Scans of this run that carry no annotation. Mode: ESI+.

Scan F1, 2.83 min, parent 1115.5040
**large** 150.069; 243.098; 368.175; 386.188; 420.188; 421.189; 499.273; 500.275; 1035.546; 1036.552
**small** 215.100; 369.174; 400.202; 1102.558

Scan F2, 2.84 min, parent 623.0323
**large** 477.986; 540.004; 558.015; 623.032
**small** 289.932; 331.944; 351.952; 393.963; 413.971; 415.966; 455.983; 457.978; 475.990; 541.008

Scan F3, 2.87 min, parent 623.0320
**large** 477.985; 540.004; 558.016; 623.032
**small** 289.931; 331.945; 351.951; 393.964; 413.970; 415.966; 455.982; 457.978; 475.990; 541.009

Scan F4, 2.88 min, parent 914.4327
**large** 386.200; 914.433
**small** 150.070; 181.115; 209.112; 225.108; 250.105; 292.155; 295.154; 387.203; 391.191; 469.239; 893.485; 894.485

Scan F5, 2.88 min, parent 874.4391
**large** 150.070; 215.101; 243.099; 295.151; 420.185; 421.188
**small** 120.056; 172.078; 187.103; 244.098; 326.140; 338.163; 497.734; 874.446

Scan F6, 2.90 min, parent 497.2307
**large** 150.069; 274.131; 497.231
**small** 140.084; 151.072; 168.082; 275.135; 293.110; 336.148; 359.153; 438.689; 475.218; 488.225; 488.725

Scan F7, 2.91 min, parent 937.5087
**large** 150.070; 209.112; 386.200; 387.204; 435.219
**small** 140.083; 168.082; 181.115; 210.114; 269.136; 295.153; 417.207; 469.242; 937.507

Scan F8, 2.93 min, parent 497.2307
**large** 150.069; 274.132; 497.231
**small** 140.085; 168.081; 275.136; 280.104; 336.148; 350.146; 359.152; 438.689; 475.219; 488.224; 488.727

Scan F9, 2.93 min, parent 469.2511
**large** 136.089; 140.084; 150.070; 168.082; 181.115; 268.117; 295.153; 357.705; 417.208
**small** 70.034; 224.088; 264.157; 269.136; 435.219

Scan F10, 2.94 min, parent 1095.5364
**large** 209.111; 382.190; 386.201; 400.200; 513.290; 514.294; 699.409; 1015.578; 1016.582
**small** 150.070; 216.108; 383.194; 387.203; 800.455

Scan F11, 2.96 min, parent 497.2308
**large** 140.084; 150.070; 274.132; 497.228
**small** 151.072; 168.081; 215.101; 275.137; 308.149; 336.152; 350.146; 438.693; 488.225; 488.727

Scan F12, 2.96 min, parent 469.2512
**large** 136.039; 136.089; 140.084; 150.070; 151.073; 168.080; 268.117; 269.134
**small** 181.117; 224.087; 295.154; 357.711; 367.209; 417.203

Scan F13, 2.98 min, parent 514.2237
**large** 150.070; 308.118; 514.223
**small** 140.084; 309.122; 353.141; 367.140; 455.682; 456.184; 492.209; 492.711; 503.188; 505.219; 505.719

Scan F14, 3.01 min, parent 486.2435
**large** 140.084; 150.070; 168.082; 170.077; 268.117; 417.208
**small** 70.034; 215.101; 224.088; 269.136; 295.154; 298.144; 374.698; 435.219

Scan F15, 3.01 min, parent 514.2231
**large** 150.070; 308.118; 514.223
**small** 140.084; 151.073; 168.082; 309.121; 353.141; 455.683; 456.183; 492.210; 503.190; 505.218; 505.720

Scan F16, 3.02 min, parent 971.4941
**large** 150.069; 168.081; 215.102; 243.098; 420.186; 421.190; 435.219; 971.494
**small** 140.084; 244.101; 269.136; 417.207; 503.225; 968.459

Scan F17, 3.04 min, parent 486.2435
**large** 140.084; 150.070; 168.082; 170.078; 215.102; 268.116; 295.154; 417.208
**small** 70.033; 224.086; 243.100; 298.142; 374.698; 435.217

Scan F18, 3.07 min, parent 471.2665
**large** 114.066; 136.089; 142.064; 150.069; 181.114; 308.150; 326.162
**small** 151.073; 185.075; 209.111; 226.139; 295.153; 298.167; 359.719

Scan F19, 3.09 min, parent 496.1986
**large** 114.066; 136.089; 142.063; 150.069; 167.062; 181.115; 224.087; 227.986; 229.984; 264.157; 268.117; 339.705; 391.190; 409.204

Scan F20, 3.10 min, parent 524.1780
**large** 227.986; 229.985; 323.140; 337.138; 346.144; 352.046; 354.044; 477.171; 515.185; 524.179
**small** 150.070; 289.109; 301.127; 514.174

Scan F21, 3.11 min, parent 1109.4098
**large** 1107.410; 1109.410
**small** 563.184

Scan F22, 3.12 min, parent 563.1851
**large** 150.069; 170.076; 188.109; 227.986; 229.984; 376.144; 474.211; 561.127; 563.188
**small** 215.106; 386.028; 388.036; 487.158; 554.180

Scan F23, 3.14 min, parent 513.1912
**large** 114.066; 142.064; 167.061; 170.077; 215.102; 224.087; 227.986; 229.984; 268.116; 298.145; 391.191; 409.202
**small** 243.100; 370.695

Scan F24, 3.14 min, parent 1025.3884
**large** 215.102; 227.986; 229.985; 243.099; 268.116; 409.202; 498.099; 499.103; 500.098; 501.101
**small** 187.104; 244.102; 391.191; 1025.389

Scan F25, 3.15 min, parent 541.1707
**large** 227.986; 229.984; 363.137; 386.031; 388.030; 541.171
**small** 340.133; 354.132; 477.174; 515.189; 518.159; 519.158; 531.166; 532.166

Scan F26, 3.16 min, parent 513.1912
**large** 114.066; 142.064; 150.070; 167.061; 170.076; 215.102; 227.987; 229.985; 243.100; 268.117; 391.190
**small** 224.088; 298.143; 308.117

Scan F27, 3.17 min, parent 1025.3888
**large** 187.105; 215.102; 227.988; 229.985; 243.099; 268.116; 326.143; 391.190; 409.202; 498.098; 499.103; 500.097; 501.099; 529.246

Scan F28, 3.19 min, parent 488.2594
**large** 114.066; 142.064; 150.070; 170.077; 215.102; 298.165; 308.150
**small** 185.074; 226.140; 243.100; 295.155; 326.162; 328.192; 376.714

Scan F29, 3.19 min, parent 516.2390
**large** 150.070; 308.118; 507.229; 516.239
**small** 309.121; 333.143; 355.157; 435.685; 436.186; 457.699; 485.220; 494.225; 494.726; 507.735

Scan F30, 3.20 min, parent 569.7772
**large** 140.084; 150.070; 168.082; 417.206
**small** 70.034; 106.039; 169.085; 186.093; 251.125; 334.166; 435.231; 436.239; 449.235; 474.211

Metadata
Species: Cyanobacteria
Mass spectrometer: maXis
Study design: Cyanobacteria crude extracts and solid-phase extraction (SPE) fractions were analysed by LC-MS/MS for molecular networking. The runs include extracts, fractions, pooled QC and methanol blanks, with no designed comparison between conditions.
Run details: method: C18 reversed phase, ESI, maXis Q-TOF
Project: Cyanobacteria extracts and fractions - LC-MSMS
